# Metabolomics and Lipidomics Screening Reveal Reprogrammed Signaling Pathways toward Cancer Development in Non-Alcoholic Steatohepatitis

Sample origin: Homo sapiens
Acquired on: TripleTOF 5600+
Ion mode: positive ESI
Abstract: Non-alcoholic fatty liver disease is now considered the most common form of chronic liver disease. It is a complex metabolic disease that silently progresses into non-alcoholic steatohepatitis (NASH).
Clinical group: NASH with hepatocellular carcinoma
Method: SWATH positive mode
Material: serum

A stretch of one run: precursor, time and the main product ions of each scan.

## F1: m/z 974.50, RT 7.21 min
972.5862(100%)
970.1591(30%)
957.4579(29%)
964.3861(28%)
969.1638(27%)
961.5187(24%)
966.5598(24%)
954.5585(24%)
965.4537(22%)
951.4478(22%)

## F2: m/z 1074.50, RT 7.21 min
1065.6082(100%)
1058.5801(85%)
1061.7076(83%)
1066.3037(76%)
1055.5385(64%)
1064.5254(57%)
1052.1897(57%)
1052.5323(46%)
1072.0505(43%)
1057.4679(43%)

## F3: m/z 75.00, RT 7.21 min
59.0484(100%)
69.0431(22%)
53.0004(13%)
61.0379(13%)
60.0443(10%)
60.0771(7%)
55.0532(5%)
58.0656(4%)
72.0770(4%)
67.0518(3%)

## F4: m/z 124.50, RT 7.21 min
118.0863(100%)
58.0655(67%)
59.0733(27%)
59.0500(25%)
73.0648(21%)
65.0389(18%)
121.0289(18%)
55.0554(14%)
77.0379(14%)
70.0655(13%)

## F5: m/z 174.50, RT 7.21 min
149.0242(100%)
162.1154(91%)
133.0675(50%)
135.0448(49%)
158.0955(47%)
163.0356(40%)
157.0937(30%)
135.1030(30%)
81.0707(29%)
77.0390(27%)

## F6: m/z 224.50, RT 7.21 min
205.1584(100%)
85.0289(76%)
149.0221(75%)
188.0707(70%)
130.0505(50%)
187.0975(47%)
220.1803(37%)
217.1067(35%)
165.0529(34%)
146.0594(32%)

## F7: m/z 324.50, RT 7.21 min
133.0847(100%)
318.1907(61%)
89.0581(55%)
177.1115(48%)
301.1326(33%)
319.1767(22%)
283.1745(18%)
157.0871(18%)
305.1528(13%)
199.1660(13%)

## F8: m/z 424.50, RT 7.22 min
411.2249(100%)
412.2322(32%)
409.1687(23%)
133.0871(9%)
404.2042(8%)
419.2647(8%)
89.0601(8%)
401.2528(8%)
413.2294(6%)
410.1751(6%)

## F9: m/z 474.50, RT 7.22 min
463.2930(100%)
451.1756(42%)
464.2975(41%)
445.2740(41%)
469.2097(38%)
445.1203(35%)
341.0203(30%)
453.2466(24%)
463.1581(21%)
429.0934(21%)

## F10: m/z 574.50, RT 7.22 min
555.2435(100%)
561.3059(57%)
569.2226(55%)
572.3444(51%)
553.2250(47%)
571.2380(44%)
557.2725(33%)
556.2456(30%)
562.3000(26%)
564.3270(24%)

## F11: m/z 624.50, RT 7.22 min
616.3701(100%)
617.3735(38%)
613.2368(25%)
610.1809(19%)
611.1872(19%)
614.3470(15%)
355.0694(15%)
618.3745(14%)
612.3216(11%)
601.2615(11%)

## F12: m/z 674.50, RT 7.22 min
654.3325(100%)
656.3609(73%)
672.3429(69%)
670.3411(57%)
655.3355(44%)
671.3522(28%)
657.3514(28%)
616.3707(26%)
668.3517(23%)
659.2898(21%)

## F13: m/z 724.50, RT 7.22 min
642.3792(100%)
710.4200(80%)
721.3765(55%)
709.4296(53%)
703.2953(48%)
638.3533(45%)
683.4203(44%)
722.3710(39%)
711.4402(37%)
701.3199(34%)

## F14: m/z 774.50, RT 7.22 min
765.4023(100%)
767.4316(92%)
766.4026(50%)
768.4285(49%)
750.4243(26%)
751.4144(25%)
727.4302(18%)
753.4081(18%)
769.4327(16%)
764.4111(14%)

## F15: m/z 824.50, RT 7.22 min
810.4549(100%)
805.4032(63%)
814.4072(55%)
811.4183(53%)
820.3463(43%)
822.4579(41%)
803.2828(41%)
807.3483(41%)
812.4330(38%)
815.4255(38%)

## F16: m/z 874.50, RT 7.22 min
860.5015(100%)
851.4662(54%)
866.4699(52%)
861.5101(51%)
852.4961(45%)
864.4869(43%)
853.4796(43%)
862.4901(36%)
838.5143(35%)
856.4431(33%)

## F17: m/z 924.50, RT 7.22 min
905.4816(100%)
906.4852(77%)
921.4999(56%)
919.5267(36%)
908.5064(35%)
918.5212(32%)
907.4747(32%)
903.4855(32%)
920.5262(30%)
904.4802(26%)

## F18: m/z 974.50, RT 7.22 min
972.5818(100%)
961.5562(52%)
967.5210(41%)
969.4775(38%)
957.1520(27%)
955.3178(27%)
967.0121(24%)
948.5400(24%)
826.4648(22%)
963.5109(21%)

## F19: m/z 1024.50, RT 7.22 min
1003.5398(100%)
1010.1158(83%)
1005.5398(77%)
1018.5377(71%)
1014.1721(67%)
1010.5072(61%)
1018.3228(59%)
1010.3176(55%)
1009.9234(53%)
1009.5054(49%)

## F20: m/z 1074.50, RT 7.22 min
1056.6277(100%)
1059.5492(89%)
1059.3855(70%)
1065.2701(67%)
1068.4395(59%)
1071.2328(56%)
1065.4399(52%)
1059.6810(52%)
1057.4890(48%)
1056.5232(48%)

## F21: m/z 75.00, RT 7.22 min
59.0483(100%)
69.0423(26%)
61.0362(14%)
53.0008(12%)
58.0632(9%)
60.0517(6%)
53.0391(4%)
71.0595(4%)
50.0159(4%)
72.0806(4%)

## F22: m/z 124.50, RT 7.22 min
118.0867(100%)
58.0656(93%)
59.0731(30%)
59.0489(29%)
65.0391(27%)
121.0295(19%)
73.0661(17%)
93.0505(17%)
77.0407(15%)
72.0807(12%)

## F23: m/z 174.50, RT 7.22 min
162.1126(100%)
149.0235(96%)
135.0425(95%)
107.0449(52%)
103.0413(50%)
105.0670(50%)
91.0528(39%)
115.0501(36%)
73.0672(35%)
135.1016(35%)

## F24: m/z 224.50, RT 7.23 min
85.0281(100%)
149.0233(92%)
205.1592(91%)
188.0711(56%)
146.0590(55%)
187.0961(39%)
130.0509(37%)
93.0698(37%)
129.0665(34%)
220.1844(34%)

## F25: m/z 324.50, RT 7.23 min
133.0866(100%)
318.1917(75%)
89.0593(57%)
177.1142(48%)
321.1277(33%)
301.1437(27%)
319.1884(25%)
283.1787(23%)
131.0705(22%)
311.1776(21%)

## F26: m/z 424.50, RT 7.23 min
409.1790(100%)
411.2177(90%)
412.2237(25%)
410.1844(24%)
404.1919(8%)
133.0839(7%)
401.2502(7%)
419.2614(7%)
89.0578(5%)
413.2253(5%)

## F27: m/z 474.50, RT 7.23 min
463.2917(100%)
445.2705(44%)
451.1766(44%)
464.2888(38%)
469.2003(34%)
341.0142(32%)
445.1175(29%)
453.2350(25%)
429.0873(21%)
463.1634(19%)

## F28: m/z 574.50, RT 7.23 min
555.2429(100%)
561.3024(55%)
569.2191(53%)
557.2656(51%)
572.3442(43%)
571.2327(40%)
553.2392(39%)
564.3100(31%)
556.2509(31%)
570.3050(26%)

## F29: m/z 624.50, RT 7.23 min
616.3693(100%)
617.3713(39%)
613.2405(26%)
610.1792(17%)
610.3039(17%)
612.3229(16%)
611.1919(14%)
618.3743(12%)
355.0702(12%)
615.2595(11%)

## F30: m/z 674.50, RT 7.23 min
654.3333(100%)
656.3583(83%)
672.3384(70%)
670.3359(58%)
655.3347(53%)
657.3608(31%)
652.3463(25%)
658.3435(24%)
671.3386(21%)
659.2914(19%)
